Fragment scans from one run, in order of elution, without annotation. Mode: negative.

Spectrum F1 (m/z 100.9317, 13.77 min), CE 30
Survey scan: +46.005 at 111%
picco 57.0328 int. 17
picco 58.0279 int. 3
picco 59.0119 int. 6
picco 68.9278 int. 2
picco 68.9311 int. 7
picco 71.0118 int. 2
picco 73.0276 int. 12
picco 74.0230 int. 3
picco 100.9317 int. 100

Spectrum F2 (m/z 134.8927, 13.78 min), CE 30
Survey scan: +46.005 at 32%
picco 92.0236 int. 8
picco 99.9240 int. 2
picco 117.9172 int. 1
picco 134.8928 int. 100

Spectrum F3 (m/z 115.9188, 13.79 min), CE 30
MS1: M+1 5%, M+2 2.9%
picco 73.0276 int. 3
picco 99.9239 int. 100
picco 115.9188 int. 66

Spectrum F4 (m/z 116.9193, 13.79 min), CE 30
picco 73.0276 int. 4
picco 99.9239 int. 100
picco 100.9241 int. 12

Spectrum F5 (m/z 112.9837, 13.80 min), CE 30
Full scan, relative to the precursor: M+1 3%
picco 68.9939 int. 100
picco 97.9294 int. 5
picco 112.9838 int. 5

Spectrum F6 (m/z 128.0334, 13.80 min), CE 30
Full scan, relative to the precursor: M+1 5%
picco 82.0280 int. 1
picco 85.0277 int. 10
picco 101.0225 int. 4
picco 111.1017 int. 1
picco 128.0334 int. 100

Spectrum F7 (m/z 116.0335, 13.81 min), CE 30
picco 73.0276 int. 2
picco 99.9239 int. 100

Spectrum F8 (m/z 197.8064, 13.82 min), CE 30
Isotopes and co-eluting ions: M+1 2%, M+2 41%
picco 103.9183 int. 4
picco 160.8403 int. 34
picco 162.8373 int. 89
picco 197.8064 int. 100

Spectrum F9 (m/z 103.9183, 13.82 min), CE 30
picco 59.0120 int. 7
picco 67.9965 int. 1
picco 69.0343 int. 6
picco 72.9913 int. 19
picco 75.0070 int. 14
picco 87.9235 int. 2
picco 103.9184 int. 100

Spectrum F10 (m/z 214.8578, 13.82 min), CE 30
picco 99.9239 int. 4
picco 114.9322 int. 24
picco 116.9266 int. 23
picco 117.9267 int. 2
picco 125.8713 int. 9
picco 157.8614 int. 6
picco 170.8670 int. 5
picco 171.8648 int. 6
picco 197.8550 int. 98
picco 198.8550 int. 9
picco 214.8578 int. 100

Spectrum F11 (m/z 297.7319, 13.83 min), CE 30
picco 134.8928 int. 100
picco 135.8928 int. 9
picco 136.8898 int. 36
picco 137.8897 int. 3
picco 197.8551 int. 4
picco 279.8083 int. 2
picco 297.7321 int. 10

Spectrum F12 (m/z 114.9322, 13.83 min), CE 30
picco 69.1248 int. 1
picco 97.9295 int. 14
picco 99.9239 int. 18
picco 114.9322 int. 100

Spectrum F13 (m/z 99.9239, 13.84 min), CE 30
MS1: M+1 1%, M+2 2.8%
picco 57.0326 int. 1
picco 73.0276 int. 1
picco 99.9239 int. 100

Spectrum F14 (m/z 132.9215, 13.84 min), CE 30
picco 92.0235 int. 2
picco 100.9317 int. 5
picco 107.0343 int. 11
picco 115.9188 int. 100
picco 116.9189 int. 13
picco 132.9215 int. 10

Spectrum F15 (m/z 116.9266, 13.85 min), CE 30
picco 99.9239 int. 13
picco 100.9242 int. 2
picco 116.9267 int. 100

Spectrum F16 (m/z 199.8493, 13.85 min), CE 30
picco 99.9239 int. 32
picco 103.9181 int. 2
picco 139.1105 int. 1
picco 143.9077 int. 1
picco 162.8373 int. 39
picco 164.8343 int. 35
picco 172.8843 int. 2
picco 199.8493 int. 100

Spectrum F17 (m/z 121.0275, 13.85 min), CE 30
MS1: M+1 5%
picco 66.0331 int. 1
picco 94.0279 int. 19
picco 108.0198 int. 1
picco 121.0276 int. 100

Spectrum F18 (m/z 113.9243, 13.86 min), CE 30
picco 68.9938 int. 2
picco 97.9294 int. 100
picco 113.9244 int. 54

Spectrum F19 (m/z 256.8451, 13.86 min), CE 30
picco 99.9239 int. 49
picco 115.9185 int. 3
picco 116.9267 int. 100
picco 117.9268 int. 8
picco 183.8540 int. 3
picco 185.8708 int. 2
picco 199.8496 int. 10
picco 201.8650 int. 9
picco 213.8650 int. 5
picco 215.8444 int. 13

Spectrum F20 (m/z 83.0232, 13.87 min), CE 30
picco 55.9998 int. 1
picco 69.2953 int. 1
picco 83.0232 int. 100

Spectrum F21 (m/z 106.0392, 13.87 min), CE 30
picco 64.0048 int. 2
picco 64.0176 int. 11
picco 65.0127 int. 27
picco 65.9968 int. 9
picco 79.0279 int. 1
picco 87.9234 int. 14
picco 89.9237 int. 2
picco 92.0819 int. 1
picco 103.9184 int. 9
picco 106.0392 int. 100

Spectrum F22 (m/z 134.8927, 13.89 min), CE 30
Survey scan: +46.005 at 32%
picco 65.0128 int. 1
picco 92.0235 int. 15
picco 99.9240 int. 2
picco 108.0374 int. 1
picco 108.0438 int. 1
picco 117.9171 int. 1
picco 134.8928 int. 100

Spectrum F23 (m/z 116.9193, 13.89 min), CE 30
picco 73.0275 int. 6
picco 99.9239 int. 100
picco 100.9239 int. 9

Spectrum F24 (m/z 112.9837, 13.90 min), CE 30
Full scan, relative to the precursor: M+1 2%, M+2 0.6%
picco 68.9939 int. 100
picco 69.0326 int. 2
picco 85.0279 int. 2
picco 97.9295 int. 4
picco 112.9839 int. 4

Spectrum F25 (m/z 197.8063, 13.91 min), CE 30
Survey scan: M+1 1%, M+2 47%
picco 61.9865 int. 5
picco 103.9183 int. 20
picco 122.8923 int. 6
picco 123.9001 int. 4
picco 141.9107 int. 13
picco 153.8980 int. 4
picco 160.8403 int. 34
picco 162.8373 int. 92
picco 169.9057 int. 4
picco 197.8063 int. 100

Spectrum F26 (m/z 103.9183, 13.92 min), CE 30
picco 59.0120 int. 2
picco 72.9913 int. 8
picco 74.0229 int. 1
picco 75.0070 int. 8
picco 87.9234 int. 2
picco 103.9183 int. 100

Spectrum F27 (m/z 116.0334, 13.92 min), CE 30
picco 73.0277 int. 11
picco 99.9239 int. 100

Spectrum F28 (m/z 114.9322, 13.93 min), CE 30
picco 59.0120 int. 2
picco 71.0119 int. 1
picco 71.0483 int. 1
picco 72.0436 int. 2
picco 74.0228 int. 3
picco 88.0384 int. 1
picco 97.9294 int. 13
picco 98.0228 int. 2
picco 99.9239 int. 16
picco 114.9322 int. 100

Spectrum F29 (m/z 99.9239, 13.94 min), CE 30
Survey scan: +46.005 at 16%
picco 57.0329 int. 8
picco 58.0282 int. 1
picco 59.0119 int. 3
picco 71.0122 int. 1
picco 72.9912 int. 4
picco 73.0277 int. 6
picco 83.0117 int. 1
picco 90.9331 int. 1
picco 99.9239 int. 100

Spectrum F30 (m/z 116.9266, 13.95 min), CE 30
picco 73.0277 int. 3
picco 99.9239 int. 13
picco 100.9239 int. 1
picco 116.9267 int. 100

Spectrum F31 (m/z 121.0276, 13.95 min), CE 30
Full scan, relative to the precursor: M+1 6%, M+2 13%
picco 66.0332 int. 1
picco 79.0281 int. 1
picco 93.0326 int. 1
picco 94.0279 int. 20
picco 108.0197 int. 2
picco 121.0276 int. 100

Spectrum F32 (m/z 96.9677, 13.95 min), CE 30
picco 78.9572 int. 100
picco 96.9675 int. 18

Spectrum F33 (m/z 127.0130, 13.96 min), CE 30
picco 69.0889 int. 29
picco 81.9801 int. 5
picco 82.0280 int. 35
picco 83.0113 int. 5
picco 84.0436 int. 10
picco 85.0388 int. 28
picco 86.0229 int. 7
picco 127.0129 int. 100

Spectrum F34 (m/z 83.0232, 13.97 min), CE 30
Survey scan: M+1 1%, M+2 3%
picco 69.2936 int. 1
picco 83.0232 int. 100

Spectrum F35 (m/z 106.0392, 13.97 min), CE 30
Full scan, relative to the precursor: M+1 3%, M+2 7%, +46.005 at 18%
picco 64.0048 int. 4
picco 64.0175 int. 7
picco 65.0127 int. 22
picco 65.9967 int. 15
picco 79.0280 int. 1
picco 87.9235 int. 13
picco 89.9238 int. 2
picco 103.9184 int. 9
picco 106.0391 int. 100

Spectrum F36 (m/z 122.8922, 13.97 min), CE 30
picco 65.0126 int. 4
picco 66.0330 int. 3
picco 67.0282 int. 2
picco 79.0281 int. 3
picco 81.0438 int. 10
picco 82.0278 int. 7
picco 82.0391 int. 8
picco 87.9233 int. 37
picco 94.0280 int. 21
picco 95.0120 int. 61
picco 96.0154 int. 4
picco 96.0436 int. 7
picco 105.9337 int. 12
picco 122.8923 int. 100

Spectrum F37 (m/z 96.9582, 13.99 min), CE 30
picco 78.9572 int. 100
picco 79.9556 int. 2
picco 96.9582 int. 70

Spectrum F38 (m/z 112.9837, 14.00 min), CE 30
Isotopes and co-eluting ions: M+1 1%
picco 68.9939 int. 100
picco 69.0328 int. 2
picco 112.9838 int. 6

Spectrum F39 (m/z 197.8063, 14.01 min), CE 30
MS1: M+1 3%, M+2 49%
picco 61.9866 int. 6
picco 103.9183 int. 22
picco 122.8923 int. 6
picco 123.9001 int. 5
picco 141.9107 int. 12
picco 153.8981 int. 7
picco 160.8403 int. 29
picco 162.8373 int. 80
picco 169.9058 int. 4
picco 197.8064 int. 100

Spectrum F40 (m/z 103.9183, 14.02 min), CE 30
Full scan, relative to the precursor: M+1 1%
picco 59.0119 int. 3
picco 68.9212 int. 1
picco 72.9913 int. 6
picco 75.0069 int. 5
picco 87.9234 int. 3
picco 103.9183 int. 100

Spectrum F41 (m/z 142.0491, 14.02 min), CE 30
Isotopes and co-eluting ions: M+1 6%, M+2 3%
picco 50.9343 int. 5
picco 78.8709 int. 4
picco 99.0434 int. 8
picco 114.0546 int. 5
picco 142.0491 int. 100

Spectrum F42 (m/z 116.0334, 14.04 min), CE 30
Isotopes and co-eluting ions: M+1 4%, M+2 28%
picco 73.0277 int. 60
picco 74.0228 int. 4
picco 88.0387 int. 4
picco 99.0067 int. 7
picco 99.9239 int. 100
picco 116.0334 int. 8

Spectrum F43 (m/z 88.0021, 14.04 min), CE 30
picco 59.0120 int. 25
picco 60.9913 int. 53
picco 71.0121 int. 100
picco 72.9908 int. 9
picco 88.0022 int. 52

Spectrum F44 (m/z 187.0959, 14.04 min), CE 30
picco 61.9866 int. 17
picco 99.9240 int. 21
picco 99.9471 int. 13
picco 115.9186 int. 11
picco 116.9267 int. 8
picco 122.8923 int. 22
picco 125.0953 int. 100
picco 125.8713 int. 47
picco 126.0984 int. 7
picco 141.8663 int. 87
picco 143.9370 int. 13
picco 157.8613 int. 31
picco 159.8770 int. 51
picco 187.0959 int. 82

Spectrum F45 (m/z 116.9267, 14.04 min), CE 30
picco 73.0277 int. 6
picco 99.9239 int. 14
picco 100.9240 int. 1
picco 116.9267 int. 100

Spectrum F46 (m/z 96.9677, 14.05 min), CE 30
picco 78.9572 int. 100
picco 79.9555 int. 2
picco 96.9675 int. 18

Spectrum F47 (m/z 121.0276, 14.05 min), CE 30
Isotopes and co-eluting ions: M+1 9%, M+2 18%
picco 66.0331 int. 1
picco 68.9298 int. 1
picco 93.0325 int. 1
picco 94.0279 int. 19
picco 108.0197 int. 1
picco 121.0276 int. 100

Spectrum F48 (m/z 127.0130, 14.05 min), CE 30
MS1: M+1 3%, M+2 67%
picco 68.9506 int. 19
picco 82.0280 int. 37
picco 84.0436 int. 9
picco 85.0389 int. 8
picco 86.0228 int. 5
picco 102.9040 int. 4
picco 127.0130 int. 100

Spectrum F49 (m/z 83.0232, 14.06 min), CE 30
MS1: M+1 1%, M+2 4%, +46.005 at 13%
picco 82.9523 int. 4
picco 83.0232 int. 100

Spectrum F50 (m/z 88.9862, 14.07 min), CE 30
picco 59.0119 int. 70
picco 60.9912 int. 86
picco 70.0468 int. 25
picco 71.0118 int. 97
picco 87.0070 int. 100
picco 88.9860 int. 60

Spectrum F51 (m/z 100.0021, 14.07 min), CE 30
picco 55.0171 int. 2
picco 57.0328 int. 37
picco 59.0121 int. 10
picco 71.0118 int. 4
picco 72.9912 int. 53
picco 73.0277 int. 21
picco 100.0022 int. 100

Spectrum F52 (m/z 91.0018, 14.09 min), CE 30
picco 50.0018 int. 13
picco 53.0152 int. 2
picco 60.0380 int. 2
picco 62.0208 int. 3
picco 64.0174 int. 3
picco 65.0128 int. 100

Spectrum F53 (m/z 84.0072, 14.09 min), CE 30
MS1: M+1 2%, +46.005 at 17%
picco 57.9916 int. 100
picco 75.5666 int. 15
picco 82.3858 int. 17
picco 84.0072 int. 32

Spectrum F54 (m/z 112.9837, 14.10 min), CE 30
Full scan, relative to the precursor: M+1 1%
picco 68.9939 int. 100
picco 69.0326 int. 3
picco 85.0276 int. 4
picco 86.0228 int. 2
picco 96.0071 int. 3
picco 112.9838 int. 7

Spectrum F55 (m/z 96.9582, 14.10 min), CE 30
picco 78.9572 int. 100
picco 96.9582 int. 60

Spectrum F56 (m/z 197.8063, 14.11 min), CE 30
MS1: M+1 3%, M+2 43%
picco 61.9866 int. 6
picco 103.9183 int. 27
picco 122.8923 int. 8
picco 123.9001 int. 6
picco 141.9107 int. 16
picco 153.8984 int. 6
picco 160.8403 int. 33
picco 162.8373 int. 95
picco 169.9057 int. 6
picco 197.8063 int. 100

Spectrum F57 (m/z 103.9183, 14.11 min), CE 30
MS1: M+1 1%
picco 59.0120 int. 2
picco 68.9200 int. 2
picco 72.9914 int. 7
picco 74.0228 int. 1
picco 75.0069 int. 6
picco 87.9236 int. 3
picco 103.9183 int. 100

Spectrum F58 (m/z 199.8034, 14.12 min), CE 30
picco 61.9866 int. 4
picco 103.9183 int. 15
picco 124.8891 int. 4
picco 125.8971 int. 3
picco 139.1107 int. 2
picco 143.9078 int. 8
picco 155.8944 int. 4
picco 156.1007 int. 2
picco 162.8373 int. 63
picco 164.8344 int. 57
picco 171.9032 int. 3
picco 199.8034 int. 100

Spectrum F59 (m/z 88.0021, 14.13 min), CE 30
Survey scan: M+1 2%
picco 53.0378 int. 5
picco 59.0120 int. 41
picco 60.9914 int. 100
picco 71.0121 int. 48
picco 88.0020 int. 43

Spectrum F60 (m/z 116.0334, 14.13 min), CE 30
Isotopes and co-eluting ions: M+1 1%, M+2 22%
picco 59.0120 int. 4
picco 72.0435 int. 4
picco 73.0277 int. 78
picco 74.0229 int. 6
picco 98.0228 int. 2
picco 99.0070 int. 9
picco 99.9239 int. 100
picco 116.0334 int. 10

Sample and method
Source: Homo sapiens
Study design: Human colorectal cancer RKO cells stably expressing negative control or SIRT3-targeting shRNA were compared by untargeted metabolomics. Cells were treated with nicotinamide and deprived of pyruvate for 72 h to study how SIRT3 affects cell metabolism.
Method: negative mode, HSS T3 reversed phase
Strain: RKO
Genotype: wild type (negative control shRNA)
Treatment: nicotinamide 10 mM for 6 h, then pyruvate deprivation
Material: colorectal cancer cells
Time: 72 h pyruvate deprivation
Project: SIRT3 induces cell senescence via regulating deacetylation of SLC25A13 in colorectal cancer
